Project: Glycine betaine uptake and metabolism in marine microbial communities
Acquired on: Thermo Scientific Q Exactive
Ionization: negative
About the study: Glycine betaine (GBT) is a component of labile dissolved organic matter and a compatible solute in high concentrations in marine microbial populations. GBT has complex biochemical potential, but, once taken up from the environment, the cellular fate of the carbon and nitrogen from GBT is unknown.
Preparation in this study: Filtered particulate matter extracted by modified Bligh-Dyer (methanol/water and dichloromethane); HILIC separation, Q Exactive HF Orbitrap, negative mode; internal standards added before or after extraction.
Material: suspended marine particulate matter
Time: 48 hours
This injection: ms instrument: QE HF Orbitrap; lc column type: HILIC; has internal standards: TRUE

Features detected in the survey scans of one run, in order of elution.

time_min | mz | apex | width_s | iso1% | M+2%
15.06 | 60.9737 | 1.9e5 | 23 | - | -
15.06 | 100.0028 | 1.1e5 | 7 | - | -
15.06 | 164.0820 | 1.0e5 | 13 | - | -
15.09 | 65.9972 | 2.3e5 | 7 | - | -
15.09 | 72.0079 | 1.5e5 | 27 | - | -
15.11 | 146.0714 | 2.1e5 | 15 | - | -
15.11 | 100.0392 | 1.9e5 | 47 | - | -
15.11 | 113.0345 | 1.7e5 | 20 | - | -
15.11 | 191.0933 | 1.5e5 | 7 | - | -
15.11 | 141.0004 | 1.0e5 | 7 | - | -
15.12 | 80.9156 | 1.2e5 | 6 | - | -
15.15 | 60.9667 | 8.6e5 | 8 | - | -
15.15 | 61.0093 | 1.6e5 | 23 | - | -
15.15 | 214.9332 | 1.2e5 | 18 | - | -
15.19 | 61.0038 | 6.9e5 | 4 | - | -
15.19 | 60.9782 | 2.4e5 | 24 | - | -
15.19 | 206.9520 | 1.7e5 | 9 | - | -
15.19 | 105.9347 | 1.3e5 | 15 | - | -
15.19 | 134.9809 | 1.1e5 | 8 | - | -
15.20 | 63.9994 | 1.8e5 | 12 | - | -
15.20 | 88.9868 | 1.3e5 | 9 | - | -
15.20 | 272.9244 | 1.2e5 | 9 | - | -
15.22 | 60.9740 | 1.4e5 | 8 | - | -
15.23 | 131.0353 | 8.5e5 | 4 | - | -
15.23 | 120.0556 | 7.7e5 | 5 | - | -
15.23 | 130.0400 | 7.4e5 | 4 | - | -
15.23 | 159.0667 | 5.9e5 | 10 | - | -
15.23 | 186.0779 | 5.3e5 | 4 | - | -
15.23 | 187.0618 | 4.2e5 | 6 | - | -
15.23 | 60.9566 | 3.4e5 | 59 | - | -
15.23 | 98.9656 | 1.4e5 | 8 | - | -
15.26 | 99.9246 | 1.7e5 | 14 | - | -
15.29 | 213.0883 | 1.4e5 | 8 | - | -
15.29 | 134.0713 | 1.2e5 | 8 | - | -
15.29 | 108.0385 | 1.1e5 | 11 | - | -
15.29 | 143.9146 | 1.0e5 | 18 | - | -
15.29 | 117.0909 | 9.0e4 | 8 | - | -
15.31 | 137.0346 | 1.3e5 | 12 | - | -
15.33 | 194.9053 | 2.0e5 | 19 | - | -
15.33 | 213.0727 | 1.8e5 | 18 | - | -
